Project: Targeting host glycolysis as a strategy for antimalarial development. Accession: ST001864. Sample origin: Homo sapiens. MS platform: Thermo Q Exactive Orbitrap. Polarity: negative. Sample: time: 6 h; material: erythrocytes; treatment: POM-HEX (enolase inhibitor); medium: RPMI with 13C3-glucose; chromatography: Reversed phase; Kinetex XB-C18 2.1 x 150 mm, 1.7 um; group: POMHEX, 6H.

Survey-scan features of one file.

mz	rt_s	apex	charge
68.012	3	1.3e6	-
60.015	5	1.4e6	-
85.003	5	7.8e5	-
112.984	5	4.7e5	-
74.023	5	2.3e5	-
60.016	9	1.3e6	-
75.007	9	7.2e5	-
85.003	9	6.9e5	-
92.024	10	2.3e5	-
60.016	11	1.4e6	-
60.015	13	1.6e6	-
83.023	13	1.2e6	-
72.991	13	4.1e5	-
106.039	13	1.9e5	-
60.015	16	1.5e6	-
68.012	16	1.5e6	-
83.023	16	1.2e6	-
85.003	16	8.0e5	-
75.007	16	7.7e5	-
98.023	16	6.9e5	-
74.023	16	2.4e5	-
96.968	16	2.2e5	-
91.028	16	1.0e5	-
136.050	16	9.7e4	-
112.984	17	5.3e5	-
118.925	17	2.4e4	-
85.003	19	7.1e5	-
112.984	20	5.3e5	-
91.028	20	9.6e4	-
68.012	23	1.3e6	-
85.003	23	7.7e5	-
74.023	23	2.4e5	-
61.019	23	1.3e4	-
60.016	25	1.3e6	-
136.050	25	8.8e4	-
68.014	25	1.5e4	-
83.023	28	1.2e6	-
116.927	28	1.1e6	-
112.984	28	5.6e5	-
61.019	28	2.0e4	-
68.012	29	1.4e6	-
85.003	29	7.8e5	-
65.997	29	2.6e5	-
92.024	29	2.4e5	-
74.023	29	2.3e5	-
125.034	29	1.4e5	-
91.028	29	9.4e4	-
118.925	29	2.3e4	-
113.034	29	2.9e5	-
60.015	31	1.5e6	-
137.045	32	1.2e4	-
60.015	33	1.3e6	-
91.028	34	8.9e4	-
60.015	36	1.6e6	-
74.023	36	2.2e5	-
85.003	36	7.5e5	-
65.997	36	2.9e5	-
106.039	36	1.8e5	-
136.050	36	8.9e4	-
68.013	38	1.1e6	-
60.015	39	1.6e6	-
75.007	40	7.3e5	-
60.016	40	1.3e6	-
60.015	42	1.5e6	-
83.023	42	1.1e6	-
85.003	42	7.3e5	-
98.023	42	6.4e5	-
74.023	42	2.3e5	-
136.050	43	9.5e4	-
203.082	44	2.3e5	1
152.045	44	5.5e4	-
68.012	46	1.5e6	-
85.003	46	8.0e5	-
72.991	46	4.4e5	-
91.028	46	9.8e4	-
136.050	46	8.7e4	-
137.045	46	1.3e4	-
75.007	47	7.6e5	-
112.984	47	5.3e5	-
74.023	47	2.5e5	-
237.973	47	1.4e4	-
85.003	48	7.6e5	-
60.016	50	1.2e6	1
83.023	51	1.2e6	-
75.007	51	7.6e5	-
98.023	51	6.7e5	-
74.023	51	2.2e5	-
106.039	51	1.9e5	-
108.019	51	1.5e5	-
299.006	52	1.2e4	-
60.016	55	1.4e6	-
83.023	55	1.0e6	-
112.050	55	1.2e5	-
68.012	56	1.3e6	-
85.003	56	7.3e5	-
98.023	56	6.4e5	-
74.023	56	2.3e5	-
60.015	57	1.5e6	-
83.023	58	1.1e6	-
60.018	59	4.9e4	-
75.007	61	6.8e5	-
60.015	62	1.5e6	-
68.012	62	1.2e6	-
75.007	64	7.2e5	-
98.023	64	6.4e5	-
92.024	64	2.3e5	-
91.028	64	8.4e4	-
212.978	64	1.3e4	-
60.016	66	1.7e6	-
97.039	66	1.5e5	-
112.050	66	1.4e5	-
611.144	66	9.5e4	1
305.068	66	7.8e4	-
354.061	66	6.4e4	-
168.026	66	6.2e4	-
134.893	66	9.2e6	-
136.890	66	3.0e6	-
89.023	66	1.2e6	-
197.807	66	1.1e6	-
135.893	66	1.0e6	-
195.810	66	7.8e5	-
132.899	66	4.6e5	-
92.926	66	3.6e5	-
137.890	66	3.5e5	-
94.923	66	2.4e5	-
203.066	66	9.4e4	-
211.928	66	8.4e4	-
250.093	66	6.2e4	-
210.930	66	5.6e4	-
338.067	66	3.0e4	-
132.029	67	4.5e6	1
195.050	67	4.0e6	1
146.044	67	3.6e6	1
165.836	67	9.3e5	-
163.839	67	9.2e5	-
191.055	67	5.1e5	-
162.841	67	4.9e5	-
164.838	67	4.2e5	-
165.039	67	4.0e5	-
160.841	67	3.2e5	-
167.833	67	3.1e5	-
162.838	67	2.9e5	-
290.088	67	2.1e5	-
189.988	67	2.0e5	-
200.931	67	2.0e5	-
105.018	67	1.9e5	-
318.076	67	1.8e5	-
204.003	67	1.5e5	-
99.924	67	1.3e5	-
133.013	67	1.1e5	-
115.002	67	1.0e5	-
102.054	67	1.0e5	-
147.028	67	8.2e4	-
193.034	67	6.4e4	-
209.066	67	5.1e4	-
108.028	67	4.3e4	-
272.088	67	4.2e4	-
171.040	67	3.7e4	-
160.060	67	2.6e4	-
152.882	68	9.6e5	-
150.885	68	9.3e5	-
131.045	68	4.5e5	-
104.033	68	3.5e5	-
154.879	68	3.3e5	-
191.985	68	6.1e4	-
92.926	68	1.4e7	-
94.923	68	9.3e6	-
96.920	68	1.5e6	-
284.774	68	1.1e6	-
300.748	68	9.5e5	-
286.772	68	8.3e5	-
282.777	68	7.5e5	-
302.746	68	7.0e5	-
210.841	68	5.3e5	-
226.816	68	5.1e5	-
316.722	68	4.2e5	-
168.856	68	4.0e5	-
224.818	68	4.0e5	-
242.790	68	3.4e5	-
166.859	68	3.3e5	-
318.720	68	2.9e5	-
228.813	68	2.8e5	-
240.793	68	2.4e5	-
189.004	68	8.8e4	-
108.900	69	4.3e6	-
102.955	69	3.2e6	-
110.897	69	2.7e6	-
146.982	69	1.3e6	-
112.984	69	1.3e6	-
104.952	69	1.2e6	-
157.010	69	6.8e5	-
148.979	69	4.3e5	-
203.019	69	4.2e5	-
112.894	69	3.6e5	-
201.037	69	2.6e5	-
162.956	69	2.6e5	-
149.992	69	2.1e5	-
184.959	69	1.9e5	-
244.787	69	1.6e5	-
248.863	69	1.5e5	-
266.834	69	1.5e5	-
250.860	69	1.5e5	-
160.021	69	1.4e5	-
348.837	69	1.3e5	-
205.017	69	1.3e5	-
346.840	69	1.3e5	-
356.869	69	1.2e5	-
274.866	69	1.2e5	-
161.993	69	1.2e5	-
358.866	69	1.2e5	-
264.837	69	1.2e5	-
204.047	69	1.1e5	-
266.963	69	1.1e5	-
194.988	69	9.2e4	-
190.904	69	8.0e4	-
192.901	69	6.9e4	-
197.021	69	4.4e4	-
89.023	70	1.7e7	1
116.971	70	5.1e6	1
118.929	70	9.1e5	-
171.026	70	8.8e5	1
120.926	70	2.9e5	-
128.958	70	2.6e5	-
124.006	70	2.5e5	-
282.936	70	1.9e5	-
174.036	70	1.8e5	-
198.974	70	1.8e5	-
298.910	70	1.7e5	-
272.908	70	1.7e5	-
288.882	70	1.6e5	-
213.048	70	1.5e5	-
370.884	70	1.3e5	-
380.913	70	1.3e5	-
218.993	70	1.1e5	-
290.879	70	1.1e5	-
274.905	70	1.1e5	-
152.045	70	1.0e5	-
372.881	70	9.9e4	-
364.939	70	9.2e4	-
388.856	70	9.0e4	-
354.911	70	8.4e4	-
216.946	70	7.9e4	-
386.858	70	7.8e4	-
172.984	70	7.4e4	-
176.008	70	6.9e4	-
186.037	70	6.8e4	-
131.000	70	4.8e4	-
237.091	70	9.5e7	1
218.042	70	1.2e7	1
141.015	70	1.2e7	1
215.032	70	1.1e7	1
182.065	70	7.5e6	1
179.055	70	6.5e6	1
319.094	70	5.6e6	1
127.000	70	4.8e6	1
61.987	70	4.5e6	-
311.024	70	4.1e6	1
335.068	70	4.0e6	1
92.033	70	3.9e6	-
295.050	70	3.8e6	1
145.060	70	2.7e6	1
306.076	70	2.0e6	1
132.945	70	1.9e6	-
305.078	70	1.9e6	-
87.007	70	1.8e6	1
235.075	70	1.6e6	1
71.012	70	1.6e6	1
142.974	70	1.5e6	1
321.052	70	1.5e6	-
164.054	70	1.3e6	-
272.097	70	1.3e6	1
161.044	70	1.1e6	1
119.033	70	1.1e6	-
242.087	70	1.0e6	-
228.071	70	9.9e5	-
113.023	70	9.8e5	-
116.033	70	9.7e5	-
101.023	70	9.4e5	-
128.034	70	9.4e5	-
225.061	70	9.3e5	-
269.087	70	9.3e5	1
120.037	70	9.1e5	-
122.974	70	7.2e5	-
420.164	70	7.1e5	-
74.022	70	6.9e5	-
417.154	70	6.8e5	-
143.033	70	6.4e5	-
102.026	70	6.2e5	-
238.089	70	5.8e5	-
134.942	70	5.7e5	-
223.019	70	5.5e5	-
90.017	70	5.4e5	-
216.026	70	4.7e5	-
401.097	70	4.4e5	-
393.027	70	4.4e5	-
213.016	70	4.0e5	-
177.039	70	3.9e5	-
180.049	70	3.7e5	-
403.055	70	3.4e5	-
130.049	70	3.2e5	-
491.003	70	3.1e5	-
61.019	70	3.1e5	-
328.058	70	3.0e5	-
118.049	70	2.8e5	-
349.105	70	2.8e5	-
209.003	70	2.8e5	-
122.043	70	2.5e5	-
344.032	70	2.4e5	-
224.978	70	2.4e5	-
131.033	70	2.3e5	-
227.064	70	2.3e5	-
312.926	70	2.2e5	-
475.029	70	2.2e5	-
362.129	70	2.2e5	-
181.070	70	2.1e5	-
365.078	70	2.1e5	-
149.044	70	2.0e5	-
395.023	70	2.0e5	-
377.053	70	2.0e5	-
306.981	70	2.0e5	-
125.034	70	2.0e5	-
409.000	70	1.9e5	-
296.952	70	1.9e5	-
129.018	70	1.8e5	-
322.955	70	1.8e5	-
275.107	70	1.7e5	-
187.000	70	1.7e5	-
85.028	70	1.6e5	-
468.956	70	1.6e5	-
394.929	70	1.6e5	-
291.007	70	1.5e5	-
151.051	70	1.4e5	-
403.000	70	1.3e5	-
476.988	70	1.3e5	-
315.018	70	1.3e5	-
136.050	70	1.2e5	-
466.959	70	1.2e5	-
379.011	70	1.1e5	-
378.955	70	1.1e5	-
230.922	70	9.9e4	-
280.978	70	9.9e4	-
450.985	70	9.5e4	-
134.034	70	9.1e4	-
328.135	70	9.0e4	-
115.029	70	8.9e4	-
314.923	70	8.9e4	-
304.856	70	8.0e4	-
99.007	70	7.8e4	-
240.080	70	7.4e4	-
325.125	70	7.3e4	-
200.972	70	6.8e4	-
267.072	70	6.6e4	-
298.949	70	6.2e4	-
548.962	70	5.9e4	-
174.087	70	5.8e4	-
217.048	70	4.8e4	-
156.026	70	4.7e4	-
513.145	71	9.8e5	-
497.171	71	9.0e5	-
88.039	71	8.5e5	-
417.071	71	6.5e5	-
130.061	71	4.4e5	-
238.993	71	4.0e5	-
320.996	71	2.6e5	-
433.045	71	2.4e5	-
336.970	71	2.3e5	-
499.074	71	2.2e5	-
173.103	71	2.2e5	-
157.993	71	2.2e5	-
79.955	71	2.0e5	-
571.104	71	1.8e5	-
418.973	71	1.7e5	-
254.967	71	1.6e5	-
60.016	71	1.5e5	-
134.043	71	1.4e5	-
410.903	71	1.1e5	-
188.019	71	1.1e5	-
434.947	71	1.0e5	-
328.900	71	9.7e4	-
404.958	71	9.1e4	-
94.979	72	3.7e6	-
114.054	72	9.9e5	-
116.070	72	3.5e6	-
256.059	72	4.7e5	-
174.029	72	2.5e5	-
136.943	72	2.4e5	-
125.016	72	2.2e5	-
258.056	72	1.5e5	-
458.889	72	1.2e5	-
388.950	72	6.9e4	-
92.926	73	5.8e6	-
180.065	73	1.7e6	-
138.055	73	6.7e5	-
148.042	73	5.6e5	-
275.054	73	5.1e5	-
368.982	73	4.0e5	1
198.074	73	3.4e5	-
612.343	73	3.2e5	-
384.956	73	2.6e5	-
386.953	73	2.5e5	-
